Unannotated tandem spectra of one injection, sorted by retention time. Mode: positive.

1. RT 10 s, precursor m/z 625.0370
#Mass|Intensity
393.9706|2
455.9878|2
475.9939|2
477.9887|4
540.0059|11
558.0169|4
622.0290|100
623.0323|18

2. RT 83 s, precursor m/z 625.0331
#Mass|Intensity
393.9724|2
455.9876|2
475.9933|3
477.9896|5
540.0060|10
558.0177|4
622.0291|100
623.0323|17

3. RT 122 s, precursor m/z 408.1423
#Mass|Intensity
131.0476|3
135.0297|3
138.0654|7
144.0364|18
149.0830|9
153.0436|10
166.0457|19
175.0520|13
187.0434|3
194.0788|9
195.0587|6
195.0870|19
196.0474|9
196.0907|5
204.0618|20
210.0775|12
214.0587|4
217.0690|36
223.0670|16
232.0722|89
235.0797|12
241.0767|100
242.0804|3
255.0386|4
269.0550|13
273.0475|9
287.0691|11
320.1070|35

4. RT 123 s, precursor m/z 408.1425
#Mass|Intensity
127.0337|2
135.0324|5
138.0672|6
144.0355|10
149.0806|4
151.0978|2
153.0415|7
166.0454|18
175.0494|13
194.0794|8
195.0561|7
195.0874|11
196.0484|4
201.0735|3
204.0623|22
210.0777|9
214.0548|2
217.0697|37
223.0661|12
232.0725|86
235.0780|7
241.0772|100
251.0449|3
255.0455|3
269.0551|11
273.0511|7
287.0648|9
320.1064|28

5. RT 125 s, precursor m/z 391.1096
#Mass|Intensity
138.0654|16
163.0399|5
195.0875|100
196.0911|11

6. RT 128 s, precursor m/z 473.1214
#Mass|Intensity
84.9581|39
102.9680|8
135.0444|12
145.0293|10
163.0382|73
164.0419|9
185.0167|5
195.0863|28
213.0061|6
231.0200|5
249.0279|5
273.0270|18
279.0406|19
297.0492|79
298.0564|7
299.0453|6
315.0594|100
316.0670|16
369.0476|7
411.0628|16
423.0797|5
429.0742|15

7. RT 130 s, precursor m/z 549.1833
#Mass|Intensity
138.0652|4
163.0387|26
164.0420|3
195.0875|100
196.0904|11

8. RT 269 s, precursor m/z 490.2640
#Mass|Intensity
137.0571|2
147.0427|18
178.0882|2
194.0899|8
293.1490|2
307.1738|14
308.1762|2
311.1669|5
329.1765|20
330.1724|3
348.1617|2
406.2466|2
445.2408|3
487.1999|2
490.2637|100

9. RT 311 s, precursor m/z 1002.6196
#Mass|Intensity
390.2423|13
489.3068|14
572.3499|10
590.3611|12
591.3662|5
671.4068|9
689.4245|10
690.4260|6
760.4614|26
761.4647|7
873.5436|6
874.5391|7
1002.6215|100

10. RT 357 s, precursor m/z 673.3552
#Mass|Intensity
371.1664|13
673.3550|100

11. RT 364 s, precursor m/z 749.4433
#Mass|Intensity
523.2801|3
590.3512|3
636.3633|13
637.3651|6
749.4435|100

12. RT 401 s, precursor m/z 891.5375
#Mass|Intensity
325.2116|53
891.5303|100

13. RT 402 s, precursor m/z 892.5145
#Mass|Intensity
745.4415|13
746.4426|5
892.5183|100

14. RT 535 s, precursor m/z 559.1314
#Mass|Intensity
559.1297|100
559.4210|5

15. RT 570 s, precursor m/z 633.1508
#Mass|Intensity
633.1512|100

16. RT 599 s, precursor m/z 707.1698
#Mass|Intensity
200.9472|7
707.1680|100

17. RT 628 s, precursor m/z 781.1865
#Mass|Intensity
781.1899|100

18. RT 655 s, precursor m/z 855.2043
#Mass|Intensity
226.9507|6
317.8809|7
855.2075|100

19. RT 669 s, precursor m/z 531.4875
#Mass|Intensity
90.9766|6
158.9617|17
195.9684|5
226.9494|4
531.4854|100

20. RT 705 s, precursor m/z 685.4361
#Mass|Intensity
295.8963|1
685.4363|100

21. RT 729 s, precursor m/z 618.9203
#Mass|Intensity
195.9656|14
237.9752|11
331.9583|11
368.9498|11
393.9670|12
415.9754|11
436.9403|10
475.9954|23
477.9916|29
540.0082|81
558.0175|31
615.5784|100
616.5820|64

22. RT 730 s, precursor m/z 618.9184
#Mass|Intensity
87.9759|16
173.9894|11
195.9739|12
331.9526|21
393.9805|11
455.9890|16
475.9947|20
477.9918|30
540.0084|59
540.9987|11
558.0159|31
615.5773|100
616.5809|82

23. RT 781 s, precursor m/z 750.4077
#Mass|Intensity
263.9529|7
295.8937|6
317.8779|5
368.9511|9
709.3811|100
710.3879|53
711.3845|52
712.3810|26
713.3723|7

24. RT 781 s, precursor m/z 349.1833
#Mass|Intensity
87.9762|10
152.9644|6
349.1834|100

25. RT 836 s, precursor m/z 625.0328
#Mass|Intensity
393.9703|2
455.9883|2
475.9940|2
477.9893|5
540.0062|11
558.0164|4
622.0287|100
623.0313|18

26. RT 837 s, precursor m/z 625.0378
#Mass|Intensity
393.9706|2
455.9888|3
475.9943|3
477.9894|5
540.0067|13
558.0167|5
622.0287|100
623.0317|18

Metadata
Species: Coffea arabica
Mass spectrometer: maXis
Study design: Coffee products (ground, whole-bean and brewed) were profiled by untargeted LC-MS/MS as part of a food metabolomics class project. The design compares solid coffee extracts with brewed liquid coffee extracts across commercial products.
This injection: extract: ethanol-water (19:1); method: C18 reverse phase UHPLC, maXis Impact HD, ESI positive; latitude and longitude as deposited: 32.87 N, 117.23 W; material: solid coffee (ground or whole beans); coffee form: ground
Study: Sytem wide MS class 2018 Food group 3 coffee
